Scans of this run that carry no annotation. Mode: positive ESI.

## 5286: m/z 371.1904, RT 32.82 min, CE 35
• 167.140 5
• 187.218 3
• 190.928 6
• 201.139 5
• 202.950 66
• 209.143 8
• 234.853 4
• 245.195 2
• 263.007 9
• 278.187 3
• 289.022 5
• 289.938 3
• 295.002 5
• 300.191 5
• 309.112 7
• 323.274 7
• 327.300 2
• 335.007 2
• 343.109 2
• 353.039 100
• 354.344 4

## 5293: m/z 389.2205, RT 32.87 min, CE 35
• 209.070 74
• 210.070 100
• 371.676 8

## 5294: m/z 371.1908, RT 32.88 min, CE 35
• 145.095 2
• 166.961 3
• 191.185 7
• 203.087 36
• 209.123 16
• 218.021 2
• 221.023 3
• 247.070 4
• 265.143 2
• 269.160 7
• 281.208 5
• 283.168 3
• 285.126 4
• 290.299 8
• 299.926 7
• 312.296 3
• 316.079 2
• 323.240 9
• 324.876 5
• 327.376 3
• 343.320 7
• 353.135 100
• 356.124 3
• 362.850 6
• 365.426 3

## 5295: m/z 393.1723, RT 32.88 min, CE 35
• 231.032 100
• 232.106 5
• 245.013 2

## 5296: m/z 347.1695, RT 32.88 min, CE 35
• 108.954 6
• 125.008 4
• 127.014 11
• 137.069 3
• 139.080 49
• 143.095 6
• 156.978 17
• 167.111 15
• 178.876 2
• 184.980 39
• 186.931 3
• 190.914 12
• 196.866 4
• 202.892 4
• 207.861 5
• 215.056 3
• 233.067 2
• 243.121 8
• 247.012 2
• 265.088 7
• 270.133 3
• 271.074 3
• 275.228 2
• 285.302 4
• 287.212 44
• 289.346 2
• 293.124 4
• 298.788 4
• 301.303 13
• 303.265 4
• 311.140 51
• 315.334 9
• 319.309 4
• 329.054 100
• 331.778 7
• 337.654 12

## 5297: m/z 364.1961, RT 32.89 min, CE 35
• 111.884 6
• 158.975 8
• 168.050 11
• 184.843 15
• 203.019 61
• 205.113 9
• 220.169 9
• 247.210 15
• 251.110 7
• 259.159 8
• 261.072 21
• 267.063 34
• 273.902 7
• 275.138 5
• 320.130 6
• 321.322 15
• 329.047 15
• 337.160 18
• 347.140 100
• 348.273 14
• 357.096 11

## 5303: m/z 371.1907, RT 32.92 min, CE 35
• 139.002 3
• 150.048 4
• 173.121 5
• 176.815 4
• 191.139 4
• 194.169 3
• 199.027 5
• 203.119 31
• 207.047 5
• 208.111 6
• 217.086 5
• 220.934 10
• 232.932 4
• 235.154 3
• 236.997 2
• 254.004 4
• 255.005 12
• 269.061 9
• 277.028 3
• 283.014 2
• 284.839 5
• 287.029 5
• 307.049 2
• 313.004 4
• 323.054 10
• 326.107 5
• 335.073 14
• 336.229 4
• 343.330 7
• 352.280 5
• 353.030 100
• 353.848 9
• 362.066 9

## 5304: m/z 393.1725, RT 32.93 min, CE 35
• 231.027 100
• 232.053 5

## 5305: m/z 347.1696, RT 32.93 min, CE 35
• 108.880 5
• 110.971 3
• 127.105 8
• 130.035 3
• 139.044 25
• 157.044 5
• 163.134 2
• 166.834 15
• 173.086 4
• 185.010 50
• 187.061 11
• 193.156 3
• 207.211 2
• 216.087 2
• 217.180 11
• 218.261 3
• 232.881 11
• 243.022 5
• 268.295 4
• 287.123 35
• 287.968 3
• 301.071 14
• 303.115 7
• 305.082 11
• 311.023 51
• 311.893 3
• 329.053 100
• 330.390 2

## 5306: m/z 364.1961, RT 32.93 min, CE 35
• 185.097 20
• 188.858 5
• 202.951 8
• 217.140 6
• 220.060 3
• 258.812 4
• 279.073 7
• 288.951 4
• 311.071 5
• 321.380 5
• 347.147 100
• 348.156 4

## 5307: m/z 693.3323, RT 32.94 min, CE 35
• 211.257 23
• 254.975 22
• 291.014 25
• 308.295 30
• 324.297 18
• 332.956 14
• 347.334 11
• 350.123 11
• 354.261 10
• 367.114 7
• 368.203 14
• 391.751 17
• 398.171 8
• 410.255 21
• 427.133 28
• 451.378 14
• 491.337 11
• 494.716 20
• 501.257 8
• 512.742 34
• 515.535 12
• 517.172 52
• 532.298 21
• 537.167 14
• 561.226 17
• 564.407 34
• 597.688 8
• 603.871 13
• 617.938 8
• 620.982 11
• 624.286 25
• 639.329 9
• 649.846 13
• 657.018 37
• 674.410 46
• 675.285 100

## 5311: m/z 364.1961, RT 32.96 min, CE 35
• 168.101 5
• 173.139 3
• 182.152 3
• 196.116 4
• 199.168 6
• 201.118 3
• 203.037 7
• 233.118 4
• 245.249 3
• 261.168 5
• 263.060 7
• 267.145 9
• 271.160 3
• 275.230 7
• 277.167 11
• 305.109 4
• 319.312 6
• 321.113 9
• 332.862 3
• 337.208 22
• 338.283 5
• 347.218 100
• 348.277 7
• 350.158 3
• 351.390 6

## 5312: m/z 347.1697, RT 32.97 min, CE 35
• 109.001 9
• 121.153 4
• 124.861 3
• 126.981 8
• 139.109 25
• 145.076 3
• 157.029 6
• 167.006 17
• 182.165 3
• 184.970 59
• 190.864 8
• 202.936 2
• 209.135 3
• 230.850 3
• 232.976 6
• 235.114 3
• 243.076 11
• 244.916 2
• 247.130 7
• 269.215 2
• 275.174 3
• 284.687 3
• 287.132 50
• 289.161 5
• 301.147 9
• 303.169 4
• 311.050 58
• 319.096 6
• 329.115 100

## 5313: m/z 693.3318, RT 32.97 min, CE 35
• 308.229 12
• 313.106 15
• 349.298 7
• 366.218 17
• 411.872 36
• 467.157 15
• 488.414 33
• 490.020 9
• 498.431 33
• 512.384 6
• 517.170 11
• 530.293 15
• 531.359 27
• 560.965 11
• 562.265 20
• 564.186 13
• 565.496 25
• 572.284 16
• 591.144 13
• 601.239 9
• 613.385 23
• 637.517 31
• 647.130 14
• 649.104 11
• 657.384 26
• 674.233 18
• 675.274 100

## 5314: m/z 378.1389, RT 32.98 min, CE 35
• 122.930 10
• 180.224 17
• 181.036 12
• 199.112 18
• 215.010 10
• 216.071 15
• 223.129 17
• 229.262 11
• 231.259 30
• 242.212 6
• 244.741 18
• 247.980 13
• 251.275 8
• 263.953 17
• 271.998 23
• 275.946 20
• 282.197 13
• 284.852 6
• 287.830 22
• 288.943 7
• 300.230 9
• 304.860 20
• 320.118 29
• 324.282 20
• 332.336 17
• 334.184 100
• 341.976 6
• 342.917 18
• 348.154 16
• 351.230 8
• 360.207 81
• 361.248 13

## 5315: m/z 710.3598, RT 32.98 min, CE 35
• 220.100 16
• 283.297 31
• 298.086 27
• 304.082 19
• 314.243 29
• 314.874 11
• 319.911 19
• 381.448 44
• 392.202 13
• 408.082 13
• 416.449 39
• 431.400 60
• 495.262 41
• 506.385 22
• 541.294 56
• 548.442 11
• 578.229 16
• 605.584 43
• 613.333 13
• 643.768 79
• 662.239 28
• 674.483 36
• 679.194 70
• 692.143 100

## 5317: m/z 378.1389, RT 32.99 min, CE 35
• 150.021 11
• 159.121 25
• 198.074 18
• 198.923 84
• 205.107 32
• 217.135 12
• 231.114 17
• 241.247 91
• 245.137 32
• 248.165 15
• 254.208 10
• 262.968 60
• 276.104 84
• 302.094 27
• 303.233 29
• 308.376 17
• 312.245 19
• 320.100 30
• 332.192 69
• 335.343 27
• 338.076 21
• 346.957 100
• 350.074 37
• 360.043 81
• 360.741 14
• 363.428 25

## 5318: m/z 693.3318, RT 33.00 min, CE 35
• 245.016 12
• 308.052 37
• 332.878 15
• 334.173 75
• 346.709 22
• 368.127 20
• 374.799 17
• 385.039 27
• 392.827 56
• 404.033 29
• 467.835 18
• 480.390 15
• 513.231 72
• 525.212 88
• 527.106 18
• 545.346 25
• 563.071 18
• 564.402 42
• 600.658 100
• 648.437 16
• 649.485 21
• 656.275 65
• 657.232 20
• 674.831 85
• 675.923 23

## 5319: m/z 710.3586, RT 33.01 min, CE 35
• 285.352 17
• 334.205 24
• 343.197 23
• 364.145 22
• 371.891 27
• 392.109 7
• 400.137 11
• 401.012 22
• 402.263 13
• 412.180 20
• 419.095 45
• 424.388 33
• 429.006 12
• 434.278 29
• 437.171 16
• 500.162 20
• 509.337 13
• 548.193 100
• 558.269 17
• 562.815 63
• 578.081 47
• 594.782 13
• 625.280 9
• 665.142 29
• 674.158 46
• 678.584 9
• 692.337 100

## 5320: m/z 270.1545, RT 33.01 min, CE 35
• 97.134 4
• 119.040 4
• 120.900 3
• 132.113 3
• 138.119 5
• 141.003 5
• 149.180 8
• 153.005 44
• 183.976 3
• 203.134 3
• 208.037 4
• 211.987 5
• 222.212 4
• 223.893 3
• 225.183 5
• 226.076 4
• 229.277 7
• 234.166 12
• 242.232 6
• 252.077 39
• 253.017 100

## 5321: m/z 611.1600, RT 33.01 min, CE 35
• 287.007 100

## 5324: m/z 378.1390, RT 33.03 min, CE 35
• 151.096 10
• 174.195 15
• 176.157 37
• 195.904 46
• 198.904 30
• 205.048 42
• 214.086 15
• 216.091 68
• 224.034 47
• 232.988 15
• 243.053 50
• 249.172 14
• 264.856 12
• 273.817 7
• 276.109 79
• 277.240 14
• 285.974 9
• 290.312 7
• 311.703 23
• 315.383 18
• 318.832 9
• 332.353 23
• 334.136 79
• 342.124 40
• 343.156 9
• 356.703 12
• 360.429 100
• 361.229 39

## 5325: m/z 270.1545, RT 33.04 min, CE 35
• 253.011 100

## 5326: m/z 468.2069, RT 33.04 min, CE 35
• 135.060 3
• 143.863 4
• 147.119 7
• 149.097 6
• 167.095 50
• 185.957 3
• 199.054 5
• 231.219 13
• 248.833 8
• 251.198 6
• 278.302 7
• 288.339 58
• 289.102 16
• 297.204 7
• 306.363 100
• 311.186 4
• 325.981 5
• 339.246 11
• 345.264 3
• 354.948 10
• 382.199 3
• 392.356 3
• 395.789 16
• 396.814 100
• 397.489 17
• 406.141 7
• 414.729 57
• 415.360 16
• 424.235 10
• 425.203 7
• 432.063 36
• 432.956 10
• 450.131 44
• 450.736 4
• 456.527 9
• 459.384 5

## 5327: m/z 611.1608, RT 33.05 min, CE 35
• 287.044 100

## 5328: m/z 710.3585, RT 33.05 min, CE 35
• 260.004 13
• 290.327 11
• 315.056 42
• 317.363 16
• 325.239 17
• 353.344 15
• 369.396 28
• 370.186 20
• 373.235 8
• 401.286 42
• 415.234 22
• 467.508 16
• 470.363 31
• 481.200 35
• 506.811 25
• 509.304 12
• 512.128 50
• 530.807 16
• 547.972 12
• 554.915 41
• 562.963 8
• 577.904 15
• 581.396 12
• 587.987 34
• 639.221 34
• 643.713 22
• 650.434 28
• 656.874 34
• 665.090 17
• 667.682 21
• 674.325 88
• 675.279 12
• 685.164 60
• 692.138 100

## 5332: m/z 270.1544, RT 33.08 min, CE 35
• 253.010 100

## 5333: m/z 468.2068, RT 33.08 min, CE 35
• 139.035 7
• 166.974 51
• 185.130 11
• 197.104 4
• 231.027 33
• 235.113 6
• 248.877 5
• 252.971 7
• 270.128 14
• 288.334 70
• 289.166 55
• 294.918 3
• 306.207 100
• 307.117 6
• 336.097 4
• 343.077 8
• 347.272 5
• 354.206 5
• 361.099 6
• 365.697 10
• 370.359 3
• 392.312 4
• 395.435 20
• 397.213 64
• 403.054 3
• 414.213 11
• 415.096 37
• 422.364 15
• 424.366 3
• 428.798 5
• 432.324 22
• 440.473 4
• 449.157 7
• 450.165 40
• 451.140 15
• 459.040 5

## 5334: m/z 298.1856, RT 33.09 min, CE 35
• 135.958 54
• 163.011 4
• 235.006 3
• 253.023 100

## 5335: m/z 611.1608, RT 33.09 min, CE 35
• 287.053 100

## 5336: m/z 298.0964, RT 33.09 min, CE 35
• 135.972 56
• 163.001 4
• 235.073 2
• 253.029 100

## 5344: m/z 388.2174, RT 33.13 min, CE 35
• 209.011 100
• 370.814 2

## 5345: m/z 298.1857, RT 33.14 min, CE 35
• 135.940 51
• 163.012 3
• 235.066 2
• 253.055 100

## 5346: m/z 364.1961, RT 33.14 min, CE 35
• 115.002 7
• 127.032 7
• 130.880 3
• 145.041 9
• 150.823 5
• 161.868 8
• 174.979 7
• 178.811 5
• 190.229 6
• 201.013 6
• 202.208 8
• 202.888 5
• 203.858 9
• 234.034 7
• 242.224 7
• 243.231 20
• 245.236 5
• 248.080 4
• 268.146 8
• 276.980 17
• 278.044 5
• 279.105 6
• 292.127 34
• 293.150 5
• 294.837 4
• 309.662 9
• 330.247 7
• 336.048 4
• 346.116 5
• 348.282 100
• 349.428 6
• 352.319 10
• 357.265 23

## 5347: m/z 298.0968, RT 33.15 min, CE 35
• 135.979 51
• 162.984 3
• 235.160 2
• 253.067 100

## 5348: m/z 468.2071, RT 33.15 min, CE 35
• 167.008 17
• 266.130 2
• 270.227 8
• 271.122 9
• 288.099 60
• 289.126 56
• 305.165 2
• 306.167 100
• 307.219 3
• 339.195 3
• 348.297 3
• 396.910 28
• 404.133 4
• 406.957 3
• 413.981 10
• 415.139 11
• 424.000 9
• 431.203 3
• 432.314 13
• 433.177 2
• 449.972 17
• 450.898 6
• 451.720 3
• 455.951 3
• 459.317 7

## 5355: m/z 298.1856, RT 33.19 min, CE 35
• 135.948 35
• 162.998 2
• 235.112 2
• 253.081 100

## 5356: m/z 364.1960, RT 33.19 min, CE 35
• 107.852 7
• 138.902 16
• 149.820 16
• 167.040 20
• 169.069 12
• 181.945 14
• 184.925 17
• 187.171 10
• 202.154 34
• 216.111 10
• 229.986 7
• 231.104 31
• 254.228 12
• 273.215 5
• 275.260 9
• 283.975 8
• 286.250 38
• 297.985 25
• 303.835 20
• 307.127 7
• 317.918 12
• 320.146 19
• 322.364 7
• 329.354 14
• 331.728 7
• 336.219 34
• 337.302 12
• 346.159 100
• 347.248 15
• 355.332 18
• 356.193 23

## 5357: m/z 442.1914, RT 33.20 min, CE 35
• 144.819 2
• 162.871 8
• 213.105 3
• 249.007 3
• 302.954 3
• 320.071 9
• 320.937 57
• 336.319 2
• 338.261 20
• 338.976 100
• 424.298 3

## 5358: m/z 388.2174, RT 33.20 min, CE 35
• 209.137 100
• 370.325 2

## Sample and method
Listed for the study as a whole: Petroselinum crispum, blank sample
MS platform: LTQ-FT (Thermo Fisher Scientific)
Sample: organism: Petroselinum crispum; tissue: shoot; cultivar: Paramount; treatment: greenhouse grown
Study: LC-MS analysis of parsley
Accession: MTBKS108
